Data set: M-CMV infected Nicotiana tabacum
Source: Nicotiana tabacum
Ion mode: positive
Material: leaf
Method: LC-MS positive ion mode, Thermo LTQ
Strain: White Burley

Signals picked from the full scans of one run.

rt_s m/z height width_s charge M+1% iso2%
324 784.5 1.5e4 3 - - -
324 899.9 1.4e4 4 - - -
324 995.5 1.4e4 3 - - -
324 758.4 1.2e4 4 - - -
324 404.0 1.2e4 5 - - -
324 778.0 1.2e4 8 - - -
324 707.7 1.2e4 4 - - -
324 526.7 2.9e4 1 - - -
324 396.5 2.4e4 3 - - -
324 717.6 2.0e4 2 1 48 -
324 420.4 2.0e4 2 - - -
324 651.3 1.4e4 2 - - -
325 577.6 5.3e4 3 - - -
325 903.9 5.2e4 5 - - -
325 907.2 3.6e4 2 - - -
325 206.2 2.9e4 2 - - -
325 231.2 2.4e4 4 - - -
325 215.2 2.0e4 3 - - -
325 882.3 2.0e4 8 - - -
325 179.2 1.9e4 4 - - -
325 527.6 1.7e4 3 - - -
325 406.4 1.6e4 4 - - -
325 628.3 6.5e4 2 - - -
325 465.0 3.0e4 3 1 34 -
325 601.2 2.7e4 2 - - -
325 885.0 2.7e4 10 - - -
325 541.7 1.8e4 3 - - -
325 297.4 1.6e4 5 - - -
325 914.4 1.4e4 4 - - -
325 367.7 1.3e4 3 - - -
326 601.8 5.2e4 3 - - -
326 879.0 2.4e4 3 - - -
326 713.7 2.1e4 2 1 58 -
326 845.8 2.0e4 2 1 68 -
326 409.2 1.7e4 5 - - -
326 608.0 1.7e4 6 - - -
326 615.3 1.6e4 4 - - -
326 957.9 1.3e4 5 - - -
326 451.6 1.3e4 3 - - -
326 664.6 4.9e4 2 - - -
326 576.4 3.9e4 3 - - -
326 620.6 3.4e4 2 1 37 -
326 752.7 2.8e4 2 1 72 -
326 904.6 2.3e4 3 - - -
326 394.4 1.9e4 3 - - -
326 476.3 1.9e4 2 - - -
326 581.7 1.7e4 1 - - -
326 837.8 1.4e4 6 - - -
326 348.4 1.3e4 4 - - -
326 791.0 1.2e4 3 - - -
326 776.8 1.1e4 5 - - -
326 300.2 6.5e4 3 - - -
326 444.3 2.1e4 3 - - -
326 392.3 1.8e4 7 - - -
326 843.8 1.6e4 4 - - -
326 356.1 1.5e4 2 - - -
327 605.3 2.0e4 3 - - -
327 774.6 1.3e4 3 - - -
327 918.5 1.2e4 4 - - -
327 405.6 1.1e4 2 - - -
327 214.3 3.7e4 2 - - -
327 258.2 3.0e4 2 - - -
327 353.4 2.0e4 3 - - -
327 298.4 2.0e4 3 - - -
327 259.2 1.4e4 6 - - -
327 769.3 1.3e4 9 - - -
327 786.5 1.3e4 4 - - -
327 785.4 1.2e4 3 - - -
328 518.5 6.1e4 2 - - -
328 278.6 3.7e4 3 - - -
328 863.7 1.7e4 10 - - -
328 332.2 3.8e4 3 - - -
328 591.6 1.9e4 8 - - -
329 315.5 4.8e4 2 - - -
329 625.9 2.3e4 3 - - -
329 601.9 2.1e4 3 - - -
329 687.3 1.4e4 2 - - -
329 607.1 2.6e4 2 - - -
329 233.3 2.1e4 2 - - -
329 713.4 1.6e4 3 - - -
329 285.3 1.5e4 2 - - -
329 407.2 1.3e4 3 - - -
329 579.4 1.3e4 4 - - -
329 946.8 1.2e4 4 - - -
329 554.8 5.1e4 2 1 28 -
329 630.3 2.4e4 2 - - -
329 638.4 1.9e4 5 - - -
329 768.6 1.8e4 6 - - -
330 391.1 2.9e4 3 - - -
330 652.4 3.3e4 5 - - -
330 866.9 2.2e4 5 - - -
330 815.7 2.1e4 3 1 58 -
330 928.8 1.7e4 5 - - -
330 615.8 1.6e4 6 - - -
330 740.7 1.4e4 6 1 72 -
330 777.1 1.4e4 4 - - -
331 745.6 5.0e4 2 1 59 22
331 478.3 4.7e4 2 1 41 -
331 431.5 3.7e4 2 - - -
331 500.5 3.2e4 3 - - -
